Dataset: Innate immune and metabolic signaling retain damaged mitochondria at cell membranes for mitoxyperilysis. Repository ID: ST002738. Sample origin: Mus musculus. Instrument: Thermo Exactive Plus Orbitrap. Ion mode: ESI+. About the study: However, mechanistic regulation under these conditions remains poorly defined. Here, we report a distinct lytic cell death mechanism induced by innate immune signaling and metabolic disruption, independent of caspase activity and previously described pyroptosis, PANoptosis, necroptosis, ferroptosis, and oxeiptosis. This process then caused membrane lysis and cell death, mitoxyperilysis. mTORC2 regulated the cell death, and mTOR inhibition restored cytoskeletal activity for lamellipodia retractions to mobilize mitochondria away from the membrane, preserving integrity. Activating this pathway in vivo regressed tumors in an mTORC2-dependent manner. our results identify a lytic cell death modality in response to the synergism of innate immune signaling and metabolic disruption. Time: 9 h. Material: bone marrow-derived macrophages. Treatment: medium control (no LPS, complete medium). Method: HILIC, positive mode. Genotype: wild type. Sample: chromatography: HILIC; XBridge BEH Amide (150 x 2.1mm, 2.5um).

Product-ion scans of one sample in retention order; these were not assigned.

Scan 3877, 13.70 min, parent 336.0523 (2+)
peakList:
  52.7569: 12
  71.0371: 33
  72.0217: 14
  76.7513: 15
  77.1492: 15
  86.0964: 58
  91.6205: 48
  91.6236: 100
  93.3198: 13
  100.9557: 12
  115.7233: 12
  120.0809: 89
  132.0807: 25
  143.1182: 18
  146.4191: 13
  153.5195: 14
  155.8512: 13
  159.0919: 93
  162.6847: 14
  166.3781: 17
  170.0603: 29
  172.2260: 14
  182.9153: 18
  224.0691: 16
  246.3629: 15
  254.2486: 17
  317.0106: 22
  321.4920: 16

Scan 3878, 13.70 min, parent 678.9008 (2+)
peakList:
  96.0444: 6
  97.0284: 3
  98.0601: 4
  121.0285: 11
  126.0551: 30
  127.0390: 2
  138.0551: 20
  144.0657: 22
  150.0549: 2
  151.0391: 3
  167.0340: 8
  168.0657: 6
  179.0340: 3
  186.0763: 19
  196.0605: 2
  197.0446: 7
  204.0867: 14
  214.0711: 2
  215.0554: 2
  232.0814: 2
  252.2685: 10
  256.2634: 2
  264.2683: 100
  265.2717: 9
  274.0919: 8
  282.2789: 12
  292.1019: 2
  504.5132: 2

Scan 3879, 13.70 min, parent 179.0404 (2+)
peakList:
  55.9348: 9
  58.0654: 20
  59.0494: 28
  62.3722: 9
  65.1196: 10
  67.0544: 11
  68.2066: 13
  72.0809: 14
  76.7359: 12
  81.0698: 12
  91.6216: 20
  94.6805: 10
  96.8963: 27
  109.0648: 14
  109.3410: 12
  119.0858: 17
  120.5095: 11
  121.0502: 14
  121.1014: 17
  127.2308: 11
  133.1016: 17
  137.0667: 11
  137.0961: 13
  137.9229: 52
  155.9335: 100
  161.0965: 16
  164.0407: 18
  196.4087: 14

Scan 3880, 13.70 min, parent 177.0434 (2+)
peakList:
  54.8585: 3
  59.0494: 7
  83.4255: 4
  94.8989: 14
  107.0856: 4
  116.9720: 7
  118.9673: 7
  121.1012: 6
  131.0855: 4
  135.9265: 70
  147.1968: 4
  149.0233: 7
  153.9368: 100
  159.0806: 4
  161.1739: 4
  171.9474: 13

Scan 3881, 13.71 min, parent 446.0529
peakList:
  62.8886: 1
  71.0371: 31
  73.0341: 8
  79.0595: 2
  86.0964: 2
  88.0636: 18
  90.0607: 3
  101.0379: 2
  104.0898: 2
  140.1239: 2
  177.0436: 52
  179.0407: 100
  181.0377: 22
  280.7915: 3
  373.0812: 2
  393.9260: 2

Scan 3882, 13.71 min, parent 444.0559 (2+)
peakList:
  51.9449: 2
  57.7144: 2
  61.6228: 2
  68.0261: 2
  71.0371: 30
  73.0341: 2
  75.3827: 2
  76.7352: 2
  88.0637: 4
  91.3143: 2
  101.2673: 2
  103.4502: 2
  107.3946: 2
  118.6855: 2
  158.2054: 2
  177.0436: 100
  179.0406: 55
  191.5298: 2
  200.9153: 2
  218.1184: 2
  241.2507: 2
  267.7741: 2
  404.2794: 3
  437.2793: 2

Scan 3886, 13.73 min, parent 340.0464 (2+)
peakList:
  58.0355: 14
  60.1851: 14
  61.6817: 16
  67.6281: 16
  69.0701: 17
  71.0372: 100
  72.4765: 14
  73.0341: 77
  88.9220: 14
  91.6222: 64
  93.7286: 17
  104.7278: 16
  105.9234: 17
  111.5506: 17
  125.7052: 16
  130.1060: 17
  147.8893: 18
  157.8017: 16
  164.0364: 16
  164.2759: 18
  179.0410: 28
  204.3004: 16
  217.0881: 17
  226.0853: 18
  254.1886: 18
  284.9964: 19
  291.2984: 17
  328.0110: 19

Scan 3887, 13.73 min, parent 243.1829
peakList:
  60.0810: 1
  104.1070: 100

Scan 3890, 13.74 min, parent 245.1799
peakList:
  60.0810: 1
  86.0964: 4
  104.1070: 100
  105.1103: 1

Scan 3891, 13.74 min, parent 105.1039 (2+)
peakList:
  58.0654: 7
  59.0687: 10
  60.0810: 69
  61.0844: 100

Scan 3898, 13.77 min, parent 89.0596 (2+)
peakList:
  57.6005: 2
  72.0444: 8
  72.0809: 4
  72.2469: 3
  74.9978: 4
  87.0041: 21
  89.0597: 100
  90.9478: 4
  96.0095: 5
  108.9583: 3

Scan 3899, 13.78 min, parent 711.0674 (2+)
peakList:
  71.0371: 12
  73.0341: 3
  88.0635: 8
  90.0606: 1
  91.4975: 1
  91.6222: 11
  102.1561: 1
  139.7311: 1
  177.0436: 100
  179.0406: 69
  181.0378: 6
  232.0436: 2
  248.1422: 1
  251.5190: 1
  264.2688: 2
  283.0493: 15
  285.0466: 17
  287.0434: 2
  308.5986: 1
  311.1732: 1
  336.0524: 5
  338.0502: 5
  342.2547: 1
  360.4051: 1
  421.6808: 1
  455.2648: 2
  543.6631: 1
  714.6985: 1

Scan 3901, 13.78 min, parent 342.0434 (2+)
peakList:
  53.6499: 34
  58.3381: 37
  62.6358: 43
  62.6617: 33
  63.6940: 33
  68.5196: 39
  68.8512: 36
  69.5723: 34
  70.8150: 33
  71.0373: 40
  72.1431: 37
  73.0341: 100
  76.6194: 43
  81.6186: 51
  84.4449: 43
  91.6218: 87
  103.7607: 38
  106.5167: 37
  131.0381: 47
  150.0928: 37
  158.1499: 40
  175.4241: 41
  183.1492: 48
  216.0453: 42
  260.5946: 56
  271.7478: 50
  315.4745: 50
  355.7253: 48

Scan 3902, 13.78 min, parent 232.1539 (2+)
peakList:
  60.0811: 10
  71.0492: 2
  85.0285: 100
  144.1021: 3
  173.0810: 10
  174.1279: 2
  232.1543: 13

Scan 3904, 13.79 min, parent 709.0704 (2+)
peakList:
  51.9355: 1
  62.8481: 1
  71.0372: 9
  88.0636: 5
  98.1302: 1
  100.3423: 1
  102.6868: 1
  116.3925: 1
  119.3040: 2
  136.0237: 1
  159.2352: 1
  162.2916: 1
  170.7530: 1
  177.0436: 100
  179.0408: 27
  230.0473: 1
  264.2674: 2
  273.3257: 1
  283.0500: 12
  285.0470: 6
  294.1059: 1
  336.0518: 2
  371.7505: 2
  427.5854: 2
  685.2395: 2

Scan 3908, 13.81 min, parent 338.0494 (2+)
peakList:
  50.8927: 13
  51.6886: 12
  52.6636: 12
  59.9166: 14
  64.4083: 11
  71.0371: 100
  71.5719: 12
  73.0341: 26
  77.5044: 15
  79.4444: 14
  80.1517: 13
  91.2374: 14
  91.6221: 15
  96.4162: 13
  102.8411: 13
  108.2607: 14
  110.2699: 14
  113.4913: 15
  117.6733: 14
  129.5097: 14
  155.0894: 19
  165.8153: 14
  170.3250: 15
  177.6837: 14
  222.4974: 15
  228.5148: 15

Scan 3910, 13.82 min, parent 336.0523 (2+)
peakList:
  51.6311: 11
  62.2279: 10
  71.0371: 27
  71.3392: 9
  86.0965: 46
  91.6213: 11
  109.9967: 11
  120.0808: 100
  177.0442: 15
  211.4664: 14
  240.3115: 11
  254.8427: 12
  274.5023: 15

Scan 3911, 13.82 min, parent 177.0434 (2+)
peakList:
  59.0494: 3
  65.8981: 3
  66.4678: 3
  72.7328: 3
  78.0921: 3
  90.0206: 3
  90.8223: 3
  91.6225: 4
  94.4970: 3
  94.8989: 4
  98.1332: 3
  98.8215: 3
  106.1693: 3
  116.9720: 6
  120.7665: 3
  121.1012: 7
  128.0545: 3
  131.0851: 4
  135.9267: 59
  144.0413: 4
  149.0233: 5
  150.7314: 3
  153.9371: 100
  159.1169: 4
  165.2739: 3
  166.0533: 3
  171.9472: 14
  189.4021: 4

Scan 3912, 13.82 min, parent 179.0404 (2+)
peakList:
  51.8261: 11
  53.2274: 12
  58.0654: 29
  59.0494: 13
  70.5268: 11
  70.6491: 11
  71.2943: 11
  72.0808: 73
  74.4416: 12
  80.3303: 13
  91.6234: 45
  92.0262: 20
  95.0856: 25
  96.8961: 13
  100.1119: 22
  109.0647: 18
  113.8550: 12
  121.0648: 13
  133.1015: 18
  135.6859: 11
  137.0963: 31
  137.9229: 92
  151.1124: 16
  155.9336: 100
  161.0961: 22
  164.0402: 24
  166.9565: 14
  184.2488: 16

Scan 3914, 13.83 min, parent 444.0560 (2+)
peakList:
  50.9372: 2
  52.0873: 4
  54.0626: 2
  55.7250: 2
  57.4415: 2
  62.2515: 2
  70.0653: 3
  70.9552: 2
  71.0371: 40
  73.0342: 4
  79.3452: 2
  80.9479: 3
  82.8434: 3
  88.0635: 21
  91.6232: 5
  95.6497: 2
  106.2391: 2
  118.3385: 2
  133.5775: 2
  136.5222: 3
  177.0436: 100
  179.0406: 62
  216.4632: 2
  218.7908: 2
  306.9648: 3
  352.3205: 3
  423.3452: 3
  462.9876: 3

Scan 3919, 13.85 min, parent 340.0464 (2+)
peakList:
  54.2982: 10
  57.2678: 10
  59.6185: 10
  59.9711: 11
  60.3773: 10
  62.2819: 10
  70.7256: 12
  71.0372: 100
  71.5534: 11
  73.0341: 61
  91.6220: 56
  92.5825: 12
  93.3054: 10
  121.5923: 15
  129.6178: 15
  146.4409: 13
  148.0967: 12
  156.9045: 13
  179.0410: 24
  213.0319: 13
  242.7827: 13
  313.7067: 17
  330.6059: 14
  343.6008: 13

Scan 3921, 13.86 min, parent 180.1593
peakList:
  56.9253: 61
  89.0599: 70
  101.0961: 100
  164.8876: 66

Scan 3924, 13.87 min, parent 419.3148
peakList:
  57.0702: 53
  71.0856: 100
  85.1012: 54
  149.0235: 89

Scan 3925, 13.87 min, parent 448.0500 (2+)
peakList:
  52.0873: 3
  61.8140: 3
  64.2450: 3
  64.7916: 4
  71.0371: 30
  73.0342: 15
  83.4053: 3
  84.9995: 3
  88.0637: 7
  90.0607: 5
  91.6221: 7
  96.2790: 3
  102.2491: 3
  124.9133: 4
  127.4054: 3
  130.8772: 3
  149.9716: 3
  176.8917: 4
  177.0435: 30
  179.0407: 100
  181.0376: 39
  182.9261: 4
  188.8219: 3
  202.4733: 3
  219.5541: 3
  265.1448: 3
  386.3826: 4
  459.6873: 4

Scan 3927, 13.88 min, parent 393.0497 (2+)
peakList:
  50.5122: 13
  57.0702: 22
  61.9573: 12
  63.1126: 14
  66.9391: 14
  71.0371: 34
  73.0341: 18
  79.5887: 14
  86.0965: 25
  91.6222: 16
  120.0808: 64
  140.3269: 17
  143.1180: 18
  143.6627: 18
  155.0103: 23
  167.2985: 15
  177.0443: 18
  177.1023: 20
  179.0408: 100
  181.0375: 21
  240.6423: 16
  249.5948: 15
  279.2757: 18
  280.1362: 19
  345.8589: 19
  381.4810: 23
  400.8148: 19

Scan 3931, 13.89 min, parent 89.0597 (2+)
peakList:
  50.5155: 2
  51.5640: 2
  51.8559: 2
  52.4536: 2
  55.5672: 2
  59.8635: 2
  61.3045: 2
  67.3260: 2
  67.5731: 2
  69.4107: 2
  72.0444: 27
  72.0808: 4
  73.6915: 2
  76.3004: 2
  78.6103: 2
  87.0041: 11
  89.0597: 100
  90.9476: 4
  91.6388: 2
  93.0326: 2
  96.0092: 3
  108.7172: 3

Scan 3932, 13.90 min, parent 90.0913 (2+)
peakList:
  57.0576: 1
  70.0652: 6
  72.0808: 100
  90.0914: 64

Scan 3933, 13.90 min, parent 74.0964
peakList:
  74.0601: 8
  74.0964: 100

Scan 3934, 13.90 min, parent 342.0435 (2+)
peakList:
  51.4129: 16
  51.5021: 16
  73.0342: 44
  84.8659: 18
  86.0964: 41
  90.5529: 21
  91.6207: 100
  91.6238: 99
  96.7625: 16
  98.3877: 18
  107.2865: 21
  120.0923: 18
  128.0085: 18
  131.8963: 22
  135.6807: 19
  140.1339: 17
  179.4317: 21
  181.4327: 22
  181.5896: 18
  214.4707: 20
  258.0992: 23

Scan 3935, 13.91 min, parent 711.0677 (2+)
peakList:
  52.0873: 2
  71.0371: 12
  73.0342: 2
  88.0636: 7
  177.0436: 100
  179.0406: 69
  181.0376: 10
  230.0464: 1
  264.2689: 3
  283.0495: 10
  285.0461: 13
  287.0434: 4
  336.0524: 4
  338.0498: 5
  340.0466: 2
  577.0648: 1

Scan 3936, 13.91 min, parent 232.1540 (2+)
peakList:
  60.0810: 10
  71.0492: 2
  85.0284: 100
  144.1020: 2
  173.0809: 11
  174.1278: 1
  232.1542: 13

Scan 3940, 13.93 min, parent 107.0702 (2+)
peakList:
  63.0443: 5
  64.8387: 3
  72.8367: 3
  74.6259: 3
  84.4117: 3
  84.7037: 3
  89.0597: 100
  90.2735: 3
  94.8737: 3
  94.8921: 4
  97.1247: 3
  104.3849: 3
  107.0701: 5
  111.8822: 3
  121.5192: 3

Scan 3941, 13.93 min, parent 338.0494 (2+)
peakList:
  51.4749: 8
  52.3025: 9
  53.3195: 8
  53.9162: 9
  61.7423: 9
  63.9256: 8
  66.4697: 10
  66.7051: 8
  71.0371: 100
  73.0342: 13
  74.1843: 9
  95.0855: 10
  96.9953: 10
  110.2554: 10
  116.6840: 10
  134.0847: 10
  135.7569: 11
  154.0865: 12
  162.4936: 13
  166.7060: 11
  167.0176: 10
  168.2135: 11
  179.6381: 10
  182.0815: 11
  183.0845: 18
  217.2941: 12
  342.0358: 13

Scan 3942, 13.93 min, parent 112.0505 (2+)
peakList:
  69.0448: 3
  94.0400: 1
  95.0240: 8
  112.0505: 100

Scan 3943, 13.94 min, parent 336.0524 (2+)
peakList:
  53.1754: 5
  63.5379: 6
  68.2836: 7
  70.0879: 7
  71.0370: 28
  80.9478: 6
  86.0964: 100
  86.3941: 6
  91.6213: 10
  120.0808: 67
  124.7136: 8
  125.2466: 6
  136.0757: 10
  144.6563: 6
  177.0436: 8
  184.1259: 6
  200.3549: 6
  217.5808: 8
  223.3626: 6
  231.7374: 6
  247.9962: 8
  259.6089: 9
  285.4412: 9

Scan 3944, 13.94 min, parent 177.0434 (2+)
peakList:
  57.9770: 3
  59.0493: 6
  62.5176: 3
  74.3242: 3
  75.4982: 3
  80.8966: 3
  83.4906: 3
  86.3777: 3
  89.1801: 3
  94.8991: 16
  104.4446: 3
  107.0855: 4
  112.9097: 3
  116.0309: 3
  116.9719: 6
  118.9676: 8
  119.0853: 4
  131.0856: 5
  135.9267: 61
  149.0234: 3
  149.0965: 5
  153.9370: 100
  159.0806: 4
  159.1171: 4
  171.9475: 8

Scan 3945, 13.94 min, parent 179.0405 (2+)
peakList:
  58.0654: 66
  59.0494: 16
  59.1100: 8
  72.0808: 81
  82.2321: 10
  83.0604: 15
  86.0964: 37
  91.6229: 10
  92.0261: 100
  93.0699: 11
  96.9953: 10
  99.2806: 8
  100.1121: 73
  115.0404: 22
  117.7319: 9
  119.0856: 11
  121.0650: 11
  121.1015: 9
  133.1016: 9
  134.0732: 20
  137.0963: 11
  137.9232: 64
  137.9276: 10
  148.1737: 9
  155.9333: 79
  161.0963: 22
  194.7377: 10
  195.7850: 9

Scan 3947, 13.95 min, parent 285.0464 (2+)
peakList:
  57.0701: 76
  57.1016: 14
  60.8310: 14
  63.1770: 14
  64.4225: 13
  67.0544: 20
  69.0700: 100
  71.0371: 38
  74.9309: 26
  76.1809: 15
  81.0699: 69
  83.0854: 85
  85.8860: 17
  91.6229: 22
  95.0856: 72
  97.1013: 63
  109.1012: 28
  122.7262: 14
  137.0652: 29
  150.1802: 14
  166.3846: 14
  168.5094: 15
  171.1152: 16
  183.3605: 16
  200.3800: 16
  220.6476: 17
  267.2106: 27
  276.9005: 17

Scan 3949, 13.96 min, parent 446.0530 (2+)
peakList:
  52.0872: 2
  54.9069: 2
  63.7919: 2
  67.5410: 2
  70.0652: 2
  71.0371: 38
  73.0341: 12
  85.8749: 2
  88.0637: 17
  89.0596: 8
  90.0607: 3
  99.0081: 2
  103.0390: 3
  115.8801: 2
  120.4668: 2
  129.2200: 2
  133.0860: 3
  152.5469: 2
  167.0555: 2
  169.6263: 2
  172.9430: 2
  177.0436: 61
  179.0406: 100
  181.0376: 15
  202.8589: 2
  255.6194: 2
  327.0208: 2
  343.5123: 2

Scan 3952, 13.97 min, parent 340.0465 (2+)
peakList:
  50.2630: 14
  55.0562: 14
  55.4572: 15
  56.7698: 12
  61.6043: 13
  63.3540: 15
  65.6260: 15
  71.0371: 100
  71.0493: 13
  73.0341: 72
  81.1105: 19
  91.6223: 28
  144.6799: 17
  151.4900: 18
  179.0403: 31
  179.7239: 17
  185.0295: 18
  235.2538: 18
  241.6366: 17
  263.0038: 19
  281.8262: 19
  298.5984: 21

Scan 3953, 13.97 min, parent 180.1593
peakList:
  52.0257: 69
  57.0703: 100
  71.8897: 74
  73.0888: 89
  77.0588: 78
  90.0175: 91
  111.0072: 75
  112.0656: 77
  128.0098: 75
  140.0543: 75
  156.1571: 88

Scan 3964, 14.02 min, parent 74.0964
peakList:
  74.0601: 6
  74.0964: 100

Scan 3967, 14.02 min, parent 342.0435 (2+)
peakList:
  51.5419: 11
  51.5432: 11
  52.6294: 11
  53.5254: 9
  55.7352: 10
  61.0812: 9
  65.2107: 10
  69.3745: 9
  71.0372: 14
  73.0341: 51
  74.5670: 12
  79.1482: 10
  83.6931: 10
  91.6215: 100
  91.9973: 10
  93.6071: 10
  113.6234: 11
  301.5694: 13
  329.3245: 13
  363.7968: 14

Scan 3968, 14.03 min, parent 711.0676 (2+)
peakList:
  52.0873: 1
  71.0371: 14
  73.0342: 1
  88.0636: 8
  177.0436: 100
  179.0407: 68
  181.0378: 8
  264.2686: 3
  280.6802: 1
  282.8882: 1
  283.0495: 11
  285.0467: 15
  287.0445: 3
  336.0528: 2
  338.0503: 5
  340.0461: 1
  378.6423: 1
  473.5569: 1
  646.9186: 1
  657.3344: 1

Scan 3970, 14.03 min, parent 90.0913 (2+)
peakList:
  70.0652: 7
  72.0809: 100
  88.0042: 2
  90.0914: 65

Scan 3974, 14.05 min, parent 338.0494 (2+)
peakList:
  53.4092: 11
  65.5907: 11
  67.4714: 14
  71.0371: 91
  73.0343: 24
  76.1978: 15
  83.9191: 13
  84.2471: 12
  87.9355: 11
  88.2928: 12
  93.0884: 15
  97.4482: 13
  99.7562: 12
  105.6435: 13
  119.7940: 14
  120.4094: 14
  130.0653: 100
  139.1291: 13
  153.7302: 14
  154.0862: 15
  175.1788: 13
  177.0435: 19
  182.0815: 18
  183.0845: 34
  190.5788: 14
  224.6391: 14
  308.9116: 18

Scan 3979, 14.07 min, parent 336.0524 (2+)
peakList:
  50.5857: 12
  52.4947: 13
  63.7459: 13
  65.9875: 14
  68.7359: 14
  71.0371: 100
  79.0592: 14
  79.6153: 14
  80.9477: 19
  86.0964: 100
  88.2599: 16
  94.0649: 15
  97.9158: 15
  112.5687: 13
  113.8972: 15
  120.0809: 80
  125.4611: 14
  130.9823: 14
  136.0759: 16
  142.7358: 15
  161.6943: 16
  162.1593: 17
  164.9789: 15
  177.0439: 18
  180.4425: 14
  187.5467: 17
  241.1048: 21
  255.6003: 20

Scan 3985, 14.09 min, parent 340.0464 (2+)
peakList:
  53.9862: 7
  58.1508: 7
  60.7693: 9
  61.6152: 9
  71.0371: 58
  73.0341: 43
  80.9479: 9
  86.9749: 8
  87.6107: 9
  90.4596: 7
  91.6221: 13
  94.9018: 8
  102.8250: 9
  129.1106: 10
  130.0653: 100
  130.1806: 9
  171.2510: 9
  179.9335: 8
  188.0509: 9
  197.2920: 9
  216.4346: 10
  271.8164: 9
  275.6609: 9
  280.3445: 9
  290.2518: 9
  291.1460: 10
  300.5183: 10
  307.7348: 11

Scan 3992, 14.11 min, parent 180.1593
peakList:
  118.0652: 87
  166.0717: 100

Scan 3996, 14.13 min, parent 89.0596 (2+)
peakList:
  58.0654: 4
  63.5770: 2
  66.0177: 2
  68.2603: 2
  71.0685: 4
  72.0445: 4
  72.0809: 24
  72.9371: 11
  74.3388: 2
  74.9977: 3
  87.0040: 17
  89.0597: 100
  90.9477: 5
  91.4444: 2
  102.2717: 2
  105.1582: 2
  108.9584: 6

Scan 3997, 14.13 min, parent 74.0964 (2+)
peakList:
  74.0601: 6
  74.0965: 100
